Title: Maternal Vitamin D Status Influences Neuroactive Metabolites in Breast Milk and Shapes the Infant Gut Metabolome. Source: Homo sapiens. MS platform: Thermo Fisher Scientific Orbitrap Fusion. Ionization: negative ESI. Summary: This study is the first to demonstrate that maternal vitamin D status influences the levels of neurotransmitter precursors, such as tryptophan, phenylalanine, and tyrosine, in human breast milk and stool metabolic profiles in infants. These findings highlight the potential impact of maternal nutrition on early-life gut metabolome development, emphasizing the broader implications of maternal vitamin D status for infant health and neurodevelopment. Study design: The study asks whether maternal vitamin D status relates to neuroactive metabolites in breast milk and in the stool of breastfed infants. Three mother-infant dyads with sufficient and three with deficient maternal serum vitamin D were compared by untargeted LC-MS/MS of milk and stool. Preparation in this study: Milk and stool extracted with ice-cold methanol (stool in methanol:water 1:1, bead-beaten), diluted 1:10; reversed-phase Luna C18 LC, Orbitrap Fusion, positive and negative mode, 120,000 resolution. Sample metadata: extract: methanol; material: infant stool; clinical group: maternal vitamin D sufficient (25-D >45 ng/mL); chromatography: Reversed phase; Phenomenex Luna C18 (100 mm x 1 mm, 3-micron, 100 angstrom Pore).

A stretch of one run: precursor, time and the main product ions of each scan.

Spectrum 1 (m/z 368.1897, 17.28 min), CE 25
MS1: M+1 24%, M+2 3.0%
120.0122 , 20
202.0380 , 3
202.0501 , 8
202.0788 , 100
202.1010 , 10
202.1078 , 4
202.1135 , 4
202.8873 , 4

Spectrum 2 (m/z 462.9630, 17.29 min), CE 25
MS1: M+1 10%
202.0788 , 100
202.1012 , 11
202.1074 , 3
202.8876 , 4

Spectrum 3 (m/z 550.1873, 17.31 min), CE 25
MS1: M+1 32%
202.0500 , 4
202.0788 , 100
202.1008 , 9
202.1076 , 6
459.1845 , 13
460.1915 , 10
504.1828 , 33
505.1880 , 13
550.1882 , 26

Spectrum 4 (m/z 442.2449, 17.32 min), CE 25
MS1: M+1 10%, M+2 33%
202.0788 , 100
202.1013 , 10
202.1073 , 4
405.2652 , 5

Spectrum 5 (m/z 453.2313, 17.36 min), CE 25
202.0788 , 32
202.1011 , 4
405.2649 , 7
406.2682 , 100
407.2715 , 21

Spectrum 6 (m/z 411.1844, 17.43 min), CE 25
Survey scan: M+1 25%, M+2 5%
96.9598 , 3
202.0445 , 5
202.0497 , 7
202.0788 , 100
202.1013 , 11
202.1073 , 4
411.1854 , 10

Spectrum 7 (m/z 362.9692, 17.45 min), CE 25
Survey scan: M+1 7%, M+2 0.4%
118.9924 , 16
168.9894 , 51
202.0504 , 7
202.0788 , 100
202.1011 , 9
202.1074 , 4
202.8876 , 4
318.9795 , 62

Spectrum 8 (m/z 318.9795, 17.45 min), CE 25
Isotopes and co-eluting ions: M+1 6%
118.9923 , 42
168.9893 , 100
202.0788 , 69
202.1012 , 10
202.1075 , 3
318.9797 , 79

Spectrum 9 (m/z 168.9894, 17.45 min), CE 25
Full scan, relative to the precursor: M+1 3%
150.9398 , 4
150.9562 , 3
150.9710 , 3
168.9893 , 100

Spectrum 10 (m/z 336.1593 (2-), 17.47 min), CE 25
85.0291 , 3
96.9598 , 6
202.0446 , 4
202.0495 , 6
202.0788 , 100
202.1012 , 12
202.1073 , 5
336.1596 , 92

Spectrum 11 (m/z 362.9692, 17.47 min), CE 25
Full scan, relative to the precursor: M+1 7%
118.9923 , 12
168.9893 , 39
202.0788 , 100
202.1011 , 11
202.1079 , 7
318.9798 , 35

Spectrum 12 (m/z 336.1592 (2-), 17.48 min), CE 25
85.0293 , 4
96.9600 , 7
202.0433 , 7
202.0788 , 100
202.1013 , 10
202.1076 , 5
336.1593 , 88
479.2836 , 4
497.2945 , 9
